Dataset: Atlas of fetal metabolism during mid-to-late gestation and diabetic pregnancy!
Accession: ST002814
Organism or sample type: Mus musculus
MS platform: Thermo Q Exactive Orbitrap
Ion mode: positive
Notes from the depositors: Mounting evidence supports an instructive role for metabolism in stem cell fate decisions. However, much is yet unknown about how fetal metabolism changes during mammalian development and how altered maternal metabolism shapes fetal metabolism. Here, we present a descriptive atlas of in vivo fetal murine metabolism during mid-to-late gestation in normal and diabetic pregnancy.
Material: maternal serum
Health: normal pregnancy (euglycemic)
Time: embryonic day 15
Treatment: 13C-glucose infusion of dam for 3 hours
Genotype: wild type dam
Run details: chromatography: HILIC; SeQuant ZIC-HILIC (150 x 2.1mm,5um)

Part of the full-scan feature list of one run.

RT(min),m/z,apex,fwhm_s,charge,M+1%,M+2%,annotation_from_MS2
6.60,284.1327,5.2e5,37,1,13,16,
6.66,241.1285,1.3e6,24,1,11,-,
6.70,282.1172,7.4e6,18,1,24,12,C10H20NO8+
6.70,159.0508,4.3e6,12,1,4,-,C4H7N4O3+
6.70,288.1372,2.2e6,18,1,4,-,
6.70,163.0595,1.3e6,15,1,19,13,
6.70,183.0858,1.0e6,15,1,14,-,
6.70,148.0963,7.0e5,21,1,7,-,
6.70,192.0649,6.1e5,15,1,11,-,
6.70,285.1273,6.0e5,18,1,26,-,
6.70,302.0695,4.4e5,15,1,17,-,
6.70,122.0268,3.5e5,21,-,-,-,
6.70,176.0773,3.2e5,12,-,-,-,
6.70,200.1119,3.1e5,15,-,-,-,
6.75,198.0966,2.0e7,15,1,20,13,
6.75,180.0861,2.3e6,18,1,19,11,
6.75,204.1167,2.2e6,15,1,5,-,
6.75,201.1066,2.2e6,15,1,23,18,
6.75,252.1067,1.8e6,18,-,-,-,
6.75,181.0326,1.7e6,18,1,4,-,
6.75,713.0638,1.6e6,15,1,9,80,
6.75,711.0668,1.3e6,15,1,8,-,
6.75,142.0470,9.3e5,12,-,-,-,
6.75,717.0580,7.5e5,15,-,-,-,
6.75,120.0302,6.8e5,12,-,-,-,
6.75,709.0698,6.7e5,15,-,-,-,
6.75,258.1268,5.7e5,18,1,12,9,
6.75,253.1101,5.7e5,18,-,-,-,
6.75,255.1167,5.1e5,18,1,26,19,
6.75,239.1380,4.8e5,50,1,13,-,
6.75,158.1534,4.8e5,30,1,9,-,
6.75,223.0915,4.5e5,15,1,20,-,
6.75,194.0839,4.4e5,136,1,9,10,
6.75,310.1116,4.3e5,15,1,10,-,
6.75,254.1135,3.8e5,18,-,-,-,
6.75,719.0550,3.5e5,15,-,-,-,
6.75,145.0491,3.4e5,15,1,18,-,
6.75,186.1061,3.3e5,49,-,-,-,
6.80,120.0653,6.2e7,21,1,0,1,C4H10NO3+
6.80,212.0943,2.7e7,37,1,7,5,C7H18NO4S+
6.80,102.0551,3.7e6,21,1,5,1,
6.80,121.0686,2.7e6,21,1,2,-,
6.80,74.0605,1.2e6,21,1,3,-,
6.80,304.0989,1.2e6,18,1,24,12,
6.80,191.1020,1.1e6,59,1,9,-,C7H15N2O4+
6.80,300.1277,1.1e6,15,1,24,15,
6.85,229.1174,8.9e5,55,1,12,-,
6.85,120.0508,8.0e5,18,-,-,-,
6.85,120.0313,6.0e5,10,-,-,-,
6.85,331.1517,5.9e5,15,1,11,-,
6.85,205.0812,4.5e5,18,-,-,-,
6.90,120.1007,6.0e5,18,-,-,-,
6.90,188.1023,5.0e5,24,-,-,-,
6.90,120.0808,3.9e5,21,-,-,-,
6.96,219.0466,6.6e5,22,1,19,14,
6.96,120.0608,3.8e5,27,-,-,-,
7.01,156.0762,6.0e7,21,1,7,-,C6H9N3O2 [M+H]+
7.01,110.0713,2.7e6,21,1,6,-,C5H8N3+
7.01,90.0551,1.9e6,9,-,-,-,
7.01,234.0761,7.7e5,78,1,8,-,
7.01,157.0734,6.7e5,21,1,6,-,
7.01,318.1282,4.3e5,22,1,28,13,
7.01,383.0848,4.2e5,21,-,-,-,
7.01,120.0522,3.9e5,15,-,-,-,
7.06,258.1090,3.3e6,21,1,8,-,C8H21NO6P+
7.06,156.0544,6.4e5,28,1,7,-,
7.06,156.0962,5.8e5,24,-,-,-,
7.06,391.0995,4.1e5,19,-,-,-,
7.06,488.1756,3.5e5,21,1,39,-,
7.11,132.0663,2.5e7,18,1,6,1,
7.11,90.0552,1.5e7,21,1,14,9,
7.11,203.0518,4.2e6,24,1,20,11,
7.11,284.0785,1.5e6,18,1,22,12,C9H18NO7S+
7.11,209.0719,1.1e6,21,-,-,-,
7.11,156.0257,4.6e5,21,-,-,-,
7.11,219.0257,3.4e5,33,1,18,11,
7.11,206.0620,3.2e5,33,1,23,29,
7.16,132.1159,2.3e6,18,1,4,-,
7.16,132.0804,1.4e6,21,-,-,-,
7.16,132.0345,1.3e6,12,1,7,-,
7.16,148.0033,6.6e5,18,-,-,-,
7.16,270.1171,5.4e5,18,-,-,-,
7.16,245.0790,4.9e5,15,-,-,-,
7.16,290.0986,4.1e5,21,-,-,-,
7.21,309.1277,3.5e6,21,-,-,-,
7.21,93.0652,3.4e6,15,-,-,-,
7.21,132.0598,3.0e6,22,1,4,6,
7.21,132.0956,1.7e6,18,1,9,-,
7.21,310.1311,1.3e6,21,-,-,-,
7.21,315.1478,1.1e6,18,1,21,13,
7.21,311.1344,9.6e5,21,-,-,-,
7.21,263.1451,6.3e5,18,1,11,-,C8H19N6O4+
7.21,312.1378,5.8e5,21,-,-,-,
7.21,230.0948,5.8e5,24,1,19,-,
7.21,523.0455,3.8e5,15,-,-,-,
7.26,132.0762,2.5e8,24,1,0,-,Creatine; C4H9N3O2 [M+H]+
7.26,133.0796,1.2e7,24,1,3,-,
7.26,133.0734,2.9e6,21,1,5,-,
7.26,215.0687,1.5e6,18,1,15,10,
7.26,251.0354,5.3e5,22,-,-,-,
7.26,143.0482,4.9e5,24,-,-,-,
7.26,114.0661,4.5e5,27,-,-,-,
7.26,84.0446,4.2e5,9,-,-,-,
7.26,465.0969,3.3e5,15,-,-,-,
7.26,773.0746,3.3e5,15,-,-,-,
7.31,130.0497,2.3e7,12,-,-,-,
7.31,126.0217,6.1e6,21,1,2,4,
7.31,147.0966,1.6e6,30,-,-,-,
7.31,147.1240,1.5e6,27,-,-,-,
7.31,147.0508,5.0e5,21,-,-,-,
7.31,147.0622,4.0e5,24,-,-,-,
7.36,132.0910,1.0e6,24,1,14,-,
7.36,132.0544,5.3e5,18,-,-,-,
7.36,147.0837,4.1e5,28,-,-,-,
7.36,132.0699,3.8e5,30,-,-,-,
7.42,147.0759,1.9e8,27,1,19,13,
7.42,150.0858,9.9e6,27,1,11,4,
7.42,132.0567,4.5e6,27,-,-,-,
7.42,148.0731,1.6e6,24,-,-,-,
7.47,147.0946,2.5e6,16,1,18,12,
7.47,293.1442,2.0e6,19,1,32,30,
7.47,147.0697,1.4e6,18,-,-,-,
7.47,147.0544,1.3e6,16,-,-,-,
7.47,147.0820,1.2e6,25,-,-,-,
7.47,147.0807,8.1e5,22,-,-,-,
7.47,84.0447,7.9e5,15,-,-,-,
7.47,147.0679,5.6e5,24,-,-,-,
7.47,101.0711,4.4e5,27,1,14,-,
7.47,147.0875,4.2e5,27,-,-,-,
7.47,130.0651,3.2e5,24,-,-,-,
7.47,147.0858,3.1e5,19,-,-,-,
7.52,133.0600,2.9e6,28,1,8,3,
7.52,190.1179,2.8e6,30,1,8,-,
7.52,169.0577,1.5e6,19,1,20,11,
7.52,358.1626,3.9e5,24,1,26,-,
7.57,131.0530,5.3e6,30,-,-,-,
7.57,147.0584,9.4e5,25,-,-,-,
7.57,147.0267,8.1e5,31,-,-,-,
7.62,446.1848,1.9e6,18,1,19,4,C16H32NO13+
7.62,147.1216,9.8e5,12,-,-,-,
7.62,118.0862,8.1e5,182,-,-,-,
7.62,177.0864,7.2e5,15,-,-,-,
7.67,249.1072,9.4e6,15,1,9,-,C9H17N2O6+
7.67,456.0577,4.1e5,18,-,-,-,
7.67,219.0968,3.5e5,18,1,22,-,
7.72,106.0499,8.6e5,9,1,14,-,
7.72,477.1121,4.4e5,21,1,32,22,
7.72,134.0444,3.3e5,34,-,-,-,
7.77,496.0618,3.8e6,15,2,36,-,
7.77,511.1064,2.6e6,18,1,28,15,C22H23O14+
7.77,217.0812,2.4e6,21,1,9,-,C8H13N2O5+
7.77,331.0273,9.2e5,18,-,-,-,
7.77,288.0739,8.6e5,24,1,22,11,
7.77,331.0636,7.0e5,15,-,-,-,
7.77,517.1265,6.7e5,18,1,12,-,
7.77,331.2059,6.3e5,21,-,-,-,
7.77,661.5816,4.6e5,12,-,-,-,
7.77,826.0985,3.7e5,12,-,-,-,
7.77,190.0703,3.3e5,18,-,-,-,
7.82,331.0435,1.1e8,21,1,11,2,
7.82,372.0700,1.1e7,21,1,13,2,
7.82,661.0800,1.1e7,15,1,23,6,
7.82,349.0540,2.5e6,15,1,14,-,
7.82,335.0363,2.4e6,18,1,10,-,
7.82,106.0499,1.4e6,18,1,8,-,C3H7NO3 [M+H]+
7.82,292.9596,1.0e6,12,-,-,-,
7.82,293.1125,1.0e6,28,-,-,-,
7.82,186.5389,9.4e5,15,2,12,-,
7.82,436.0858,7.8e5,18,1,19,-,
7.82,390.0802,6.3e5,18,-,-,-,
7.82,353.0252,4.5e5,21,-,-,-,
7.82,665.0724,4.1e5,15,1,23,15,
7.82,623.1330,3.9e5,15,1,24,-,
7.82,293.1336,3.5e5,12,-,-,-,
7.87,293.0966,2.0e8,25,1,11,2,EDTA; C10H16N2O8 [M+H]+
7.87,645.1025,7.7e6,15,1,35,18,
7.87,488.0731,1.5e6,12,2,50,-,
7.87,330.9807,7.7e5,21,1,11,-,
7.87,330.8861,7.0e5,21,-,-,-,
7.87,653.0911,6.5e5,12,2,63,-,
7.87,975.1386,5.4e5,15,1,47,23,
7.87,71.6776,4.2e5,15,-,-,-,
7.87,102.0542,3.9e5,18,-,-,-,
7.87,73.2735,3.8e5,25,-,-,-,
7.92,315.0661,6.8e7,22,1,22,13,
7.92,629.1250,2.2e6,19,1,50,35,
7.92,293.0442,1.8e6,18,1,10,-,
7.92,293.0796,1.4e6,28,-,-,-,
7.92,160.0599,1.2e6,25,1,6,-,
7.92,293.2320,1.0e6,24,1,10,-,
7.92,184.0728,9.5e5,28,1,7,-,C5H15NO4P+
7.92,148.0599,6.2e5,25,-,-,-,
7.92,331.1033,4.4e5,25,-,-,-,
7.92,959.1616,4.0e5,15,1,59,49,
7.97,315.1282,4.8e5,22,-,-,-,
7.97,315.2158,3.5e5,25,1,29,-,
7.97,315.0513,3.3e5,22,-,-,-,
8.02,176.1025,1.3e7,25,1,22,6,Citrulline; C6H13N3O3 [M+H]+
8.02,159.0760,2.0e6,25,-,-,-,
8.02,293.0366,5.9e5,28,1,14,-,
8.02,160.0793,4.2e5,25,-,-,-,
8.08,162.0756,7.8e5,19,-,-,-,
8.08,104.0707,6.3e5,60,-,-,-,
8.08,118.0610,4.0e5,22,-,-,-,
8.13,317.0548,4.8e5,50,1,11,-,
8.13,176.0549,4.8e5,28,1,8,-,
8.18,355.0099,7.8e5,18,-,-,-,
8.18,354.0105,5.7e5,15,-,-,-,
8.18,357.0067,4.2e5,18,1,22,64,
8.28,276.1181,9.0e5,21,-,-,-,C10H18N3O6+
8.28,350.0137,6.7e5,21,-,-,-,
8.33,235.0918,1.3e7,25,1,9,1,
8.33,192.0319,6.8e5,25,1,14,8,
8.33,349.0162,6.4e5,22,-,-,-,
8.44,241.0303,4.4e5,22,-,-,-,Cystine; C6H12N2O4S2 [M+H]+
8.49,149.0828,7.7e5,35,-,-,-,
8.54,372.1889,7.3e5,35,-,-,-,
8.65,315.0779,9.3e6,47,1,11,2,
8.91,293.1097,1.2e6,16,1,11,-,
8.97,293.2338,3.6e5,23,-,-,-,
9.02,526.9969,3.2e5,41,-,-,-,
9.07,192.0497,1.3e6,19,1,6,-,
9.13,293.0831,7.1e5,29,-,-,-,
9.13,429.0202,4.1e5,48,-,-,-,
9.13,511.0194,3.2e5,45,1,25,13,
9.18,292.9683,3.8e5,29,-,-,-,
9.28,337.1705,8.4e5,19,1,24,14,
9.28,309.1645,3.5e5,22,1,28,14,
9.39,104.1071,4.5e6,19,1,6,-,
9.39,413.0427,4.8e5,51,1,20,-,
9.49,175.1436,9.1e5,18,-,-,-,C8H19N2O2+
9.54,102.0533,5.0e5,15,1,9,-,
9.59,293.1571,1.9e6,25,1,21,-,
9.59,292.9584,1.5e6,21,-,-,-,
9.59,623.1335,3.7e5,18,1,19,-,
9.59,607.1541,3.2e5,18,-,-,-,
9.64,293.0966,6.3e8,22,1,11,2,EDTA; C10H16N2O8 [M+H]+
9.64,160.0599,3.4e6,22,1,7,-,C6H10NO4+
9.64,585.1867,1.7e6,22,1,23,5,C20H33N4O16+
9.64,73.2736,1.1e6,25,-,-,-,
9.64,132.0652,8.1e5,22,-,-,-,C5H10NO3+
9.64,471.0048,5.9e5,34,1,13,14,
9.64,247.0916,4.6e5,18,-,-,-,
9.69,293.0416,5.3e6,35,1,11,-,
9.69,293.1486,4.5e6,35,1,11,-,
9.69,102.0543,1.2e6,19,1,4,-,
9.69,293.0299,8.2e5,38,-,-,-,
9.74,293.1082,9.4e6,28,-,-,-,
9.74,293.1132,4.6e6,25,1,12,-,
9.74,293.0370,2.4e6,25,-,-,-,
9.74,293.1182,2.2e6,25,-,-,-,
9.74,293.0482,1.6e6,15,-,-,-,
9.74,293.1229,1.3e6,22,-,-,-,
9.80,293.2237,7.7e5,22,1,13,-,
9.91,203.1497,2.7e6,26,1,8,-,C8H19N4O2+
9.91,293.1331,3.5e5,48,-,-,-,
10.01,100.1122,5.6e5,39,1,9,-,C6H14N+
10.01,504.1840,4.1e5,51,1,23,-,
10.07,315.0785,1.5e7,51,1,11,2,EDTA; C10H16N2O8 [M+Na]+
10.12,292.9589,9.1e5,19,-,-,-,
10.12,331.0524,7.3e5,32,1,9,-,
10.39,248.0209,3.4e5,19,-,-,-,
10.55,189.1592,1.4e6,19,1,9,-,C9H21N2O2+
10.55,118.0862,4.9e5,16,-,-,-,C5H12NO2+
10.65,210.0603,3.9e6,16,1,25,13,
10.65,215.0155,2.4e6,19,1,25,13,
10.65,293.0421,4.9e5,19,-,-,-,
10.65,193.0338,3.7e5,16,-,-,-,Citric acid; C6H8O7 [M+H]+
10.76,191.1385,5.4e5,22,1,8,-,
10.76,118.0862,3.9e5,42,-,-,-,C5H12NO2+
10.87,133.0969,3.1e6,22,1,10,3,
10.87,116.0706,7.4e5,22,1,9,-,C5H9NO2 [M+H]+
11.24,161.1280,3.6e6,19,1,8,-,N-Methyllysine; C7H16N2O2 [M+H]+
11.74,137.0706,6.5e5,24,1,8,-,
11.86,147.1594,4.6e5,24,1,7,-,
11.86,118.0862,4.0e5,44,-,-,-,
11.86,147.1061,3.6e5,31,-,-,-,
11.86,147.1332,3.2e5,17,-,-,-,
11.92,147.1123,5.3e7,24,1,7,1,
11.92,130.0860,3.3e6,24,1,8,1,C6H12NO2+
11.92,293.2171,2.2e6,17,1,13,1,
11.92,169.0942,2.1e6,31,-,-,-,
11.92,358.1991,1.2e6,27,1,14,4,
11.92,315.1989,4.2e5,24,1,14,-,
11.92,148.1094,4.0e5,24,1,7,-,
11.92,191.1020,3.3e5,24,1,8,-,C7H15N2O4+
11.98,147.0655,6.6e5,17,1,6,-,
11.98,147.0935,6.0e5,14,1,7,-,
11.98,191.0760,3.2e5,45,1,6,-,
12.03,147.1306,4.0e5,24,1,7,-,
12.03,147.1611,3.2e5,17,1,10,-,
12.26,118.0862,4.2e5,21,-,-,-,
12.43,175.1184,3.6e7,23,1,8,1,
12.49,197.1003,5.4e5,27,1,8,-,Arginine; C6H14N4O2 [M+Na]+
12.49,176.1160,5.1e5,30,1,12,-,
12.49,175.0572,4.0e5,23,1,8,-,
12.49,175.0926,3.6e5,27,1,8,-,
12.54,118.0862,4.5e5,16,-,-,-,
12.88,189.1340,5.3e6,27,1,8,1,Homoarginine; C7H16N4O2 [M+H]+
14.79,175.1184,2.7e6,38,-,-,-,Arginine; C6H14N4O2 [M+H]+
16.30,118.0862,5.2e5,229,-,-,-,
16.35,128.9917,7.5e5,20,-,-,-,
16.35,128.9562,7.3e5,13,-,-,-,
16.35,128.9371,5.8e5,23,-,-,-,
16.35,128.9155,5.2e5,13,-,-,-,
16.35,128.9589,4.7e5,13,-,-,-,
16.35,169.0029,3.6e5,23,-,-,-,
16.40,128.9532,5.8e7,23,1,1,1,
16.40,168.9454,3.1e7,23,1,1,1,
16.40,234.9169,1.7e7,23,1,2,1,
16.40,296.9169,1.1e7,20,1,3,2,
16.40,274.9091,9.0e6,20,1,2,1,
16.40,318.8988,7.9e6,20,1,3,2,
16.40,380.8988,5.6e6,20,1,4,2,
16.40,274.9349,4.5e6,23,1,4,2,
16.40,526.8812,4.3e6,20,1,7,4,
16.40,358.9170,4.1e6,20,1,4,3,
16.40,212.9351,3.6e6,23,1,3,2,
16.40,340.8805,3.5e6,20,1,3,2,
16.40,402.8808,2.6e6,20,1,5,3,
16.40,464.8810,2.6e6,20,1,6,3,
16.40,106.9716,2.5e6,29,1,1,-,
16.40,548.8630,2.4e6,20,1,7,3,
16.40,252.9273,2.2e6,20,1,2,2,
16.40,632.8450,1.8e6,20,1,9,4,
16.40,486.8628,1.8e6,20,1,6,4,
16.40,442.8991,1.6e6,20,1,5,3,
16.40,380.8731,1.6e6,20,1,4,2,
16.40,610.8630,1.6e6,20,1,9,4,
16.40,424.8627,1.4e6,20,1,4,3,
16.40,716.8268,1.3e6,20,1,10,5,
16.40,694.8450,1.1e6,20,1,9,5,
16.40,570.8448,1.1e6,20,1,9,4,
16.40,446.8444,9.7e5,20,1,4,-,
16.40,800.8090,9.2e5,20,1,11,5,
16.40,654.8268,7.7e5,20,1,9,4,
16.40,778.8270,7.2e5,20,1,12,-,
16.40,884.7911,6.3e5,20,1,14,4,
16.40,208.9377,6.1e5,23,-,-,-,
16.40,508.8448,5.3e5,20,-,-,-,
16.40,592.8264,4.7e5,20,-,-,-,
16.40,738.8086,4.1e5,20,1,17,-,
16.40,676.8088,4.0e5,20,1,11,-,
16.40,621.8539,3.6e5,17,-,-,-,
16.40,674.8359,3.3e5,17,1,11,-,
16.40,663.8450,3.2e5,17,1,12,-,
16.46,128.9684,6.0e5,13,-,-,-,
16.46,128.9481,3.4e5,27,-,-,-,
16.51,128.9139,5.8e5,13,-,-,-,
16.57,542.8550,8.1e5,16,1,8,8,
16.57,356.8543,6.3e5,16,-,-,-,
16.57,564.8370,4.3e5,13,-,-,-,
16.57,418.8547,4.1e5,16,-,-,-,
16.57,480.8548,3.9e5,16,-,-,-,
16.57,458.8728,3.4e5,16,-,-,-,
16.57,396.8468,3.3e5,16,-,-,-,
16.57,502.8367,3.3e5,13,-,-,-,
16.57,648.8187,3.1e5,16,-,-,-,
16.62,184.9194,7.2e6,20,1,1,7,
16.62,250.8908,3.8e6,20,1,2,6,
16.62,78.9561,2.9e6,13,-,-,-,
16.62,312.8907,2.1e6,20,1,4,6,
16.62,290.8830,1.6e6,16,-,-,-,
16.62,334.8726,1.3e6,16,1,4,7,
16.62,228.9090,1.3e6,23,-,-,-,
16.62,396.8728,1.0e6,16,-,-,-,
16.62,374.8909,6.3e5,20,-,-,-,
16.62,268.9012,4.8e5,20,-,-,-,
16.67,144.9270,2.3e7,26,1,1,8,
16.67,306.8569,9.5e5,20,-,-,-,
16.67,350.8465,8.4e5,20,1,4,13,
16.67,290.9089,8.3e5,20,1,4,7,
16.67,412.8467,6.7e5,20,-,-,-,
16.67,558.8289,5.7e5,17,-,-,-,
16.67,372.8282,3.4e5,17,-,-,-,
16.73,266.8646,2.6e6,23,1,3,14,
16.73,328.8646,1.4e6,23,1,4,13,
16.73,244.8828,9.9e5,20,-,-,-,
16.73,122.9453,8.6e5,30,-,-,-,
16.73,306.8827,8.0e5,23,1,4,12,
16.73,574.8027,4.8e5,20,1,8,24,
16.73,390.8647,3.9e5,23,-,-,-,
16.78,160.9008,1.7e7,26,1,1,15,
16.78,200.8932,5.1e6,23,1,1,14,
16.78,78.9561,3.0e6,27,-,-,-,
16.78,282.8384,1.8e6,23,1,3,19,
16.78,344.8385,9.6e5,23,1,4,21,
16.78,250.0500,6.8e5,46,1,7,7,C7H17KNO4S+
16.78,322.8308,5.4e5,23,-,-,-,
16.78,428.8206,5.2e5,20,-,-,-,
16.78,366.8204,5.1e5,23,1,4,20,
16.78,590.7766,3.8e5,17,1,8,31,
16.78,444.7943,3.4e5,20,-,-,-,
16.78,406.8386,3.3e5,23,-,-,-,
16.84,176.8747,5.9e6,20,1,1,22,
16.84,94.9298,3.2e6,23,-,-,-,
16.84,216.8671,1.9e6,20,1,1,21,
16.84,260.8566,1.2e6,20,1,2,21,
16.84,138.9190,8.1e5,23,-,-,-,
16.84,298.8122,7.4e5,20,-,-,-,
16.84,322.8566,6.5e5,20,1,5,21,
16.84,96.9279,5.0e5,23,-,-,-,
16.84,360.8123,4.3e5,20,-,-,-,
16.84,276.8304,3.6e5,20,-,-,-,
20.42,168.9455,5.6e5,125,1,1,1,
21.18,160.9009,3.6e5,56,1,1,14,
22.75,234.0763,5.5e5,71,1,7,6,
22.75,276.1948,3.7e5,57,1,18,-,C17H26NO2+
22.91,202.1796,3.4e5,72,1,12,-,
